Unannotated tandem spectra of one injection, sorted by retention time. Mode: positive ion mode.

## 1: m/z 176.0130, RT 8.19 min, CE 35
158.0217 100
134.9776 47
148.0901 14
152.9946 8
130.1209 6
136.8617 3
148.9128 3
133.0705 3

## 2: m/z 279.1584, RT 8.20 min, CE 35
166.9306 100
205.0553 82
149.0399 77
261.0323 70
238.0628 43
233.0267 18
201.0541 14
219.2255 8
250.8149 8
214.8279 7
221.0258 7
243.1887 6
177.2280 6
206.9792 6
237.1300 4
202.9406 4
265.9223 4
153.1662 4
252.0001 3
173.2185 3
109.9564 3
202.0859 3
265.0097 3
111.0990 3
208.1714 2
231.1660 2
175.0583 2
95.0336 2

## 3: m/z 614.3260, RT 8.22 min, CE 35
610.7856 100
573.0341 73
576.0590 71
591.3644 69
571.7468 67
467.2529 66
300.2187 52
602.1164 47
595.9598 37
567.5313 35
601.2189 29
432.2434 27
357.3469 25
270.2418 24
597.7676 21
588.4923 17
243.0481 14
524.2701 12

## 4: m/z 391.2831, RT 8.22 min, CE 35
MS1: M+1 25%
149.0815 100
150.0946 42
167.0298 35
280.0808 30
278.9067 14
168.1375 12
375.0684 5
260.7559 5
236.0622 4
383.3542 4
346.1924 4
355.8607 4
122.0642 3
251.1600 3
340.7641 2
165.1524 2
235.2721 2
182.2152 2

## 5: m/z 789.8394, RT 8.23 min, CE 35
771.2094 100
744.2933 77
708.6752 76
726.7921 70
736.0261 65
772.7860 59
515.3375 44
725.9837 41
753.9492 27
781.6735 17

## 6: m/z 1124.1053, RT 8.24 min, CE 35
992.2750 100
990.9159 58
975.9637 43
890.2695 33
990.1750 8
779.4905 8
1106.3569 7

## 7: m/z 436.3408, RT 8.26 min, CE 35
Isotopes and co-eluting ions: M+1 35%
391.0926 100
395.1581 5
417.8332 4
149.0448 4
419.2103 4
377.0246 2
260.7823 2

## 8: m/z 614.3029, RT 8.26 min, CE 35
568.0469 100
584.5029 98
600.0064 71
555.7697 54
362.7615 53
570.2576 49
572.6854 45
554.0770 43
605.5774 41
524.2304 39
569.2999 37
534.9205 35
504.9494 34
596.9513 33
267.1156 31
552.7137 23
591.0335 18
514.8666 15
217.1304 8

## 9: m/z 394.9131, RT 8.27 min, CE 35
377.0699 100
265.0008 24
292.9569 22
283.0746 18
349.4106 15
339.2732 14
159.1660 13
375.2219 10
364.9784 10
321.0422 10
368.7135 9
228.9985 7
362.1739 7
263.9334 6
387.1756 6
333.2171 5
338.2368 5
149.0233 5
371.9325 4
351.0389 4
381.1345 3

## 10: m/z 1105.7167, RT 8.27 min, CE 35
984.3333 100
1026.5754 35
911.4469 26

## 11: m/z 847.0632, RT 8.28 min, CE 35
840.6523 100
810.5839 91
819.8486 86
716.4804 51
442.4474 46

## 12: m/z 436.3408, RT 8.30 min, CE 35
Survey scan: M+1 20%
391.1705 100
395.0900 5
148.9835 3
278.9072 3
421.2579 3
415.1826 2
406.1611 2

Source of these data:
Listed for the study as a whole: Petroselinum crispum, blank sample
MS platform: LTQ-FT (Thermo Fisher Scientific)
Sample: cultivar: Paramount; tissue: root; organism: Petroselinum crispum; treatment: cultivation shelf grown
Study: LC-MS analysis of parsley
Repository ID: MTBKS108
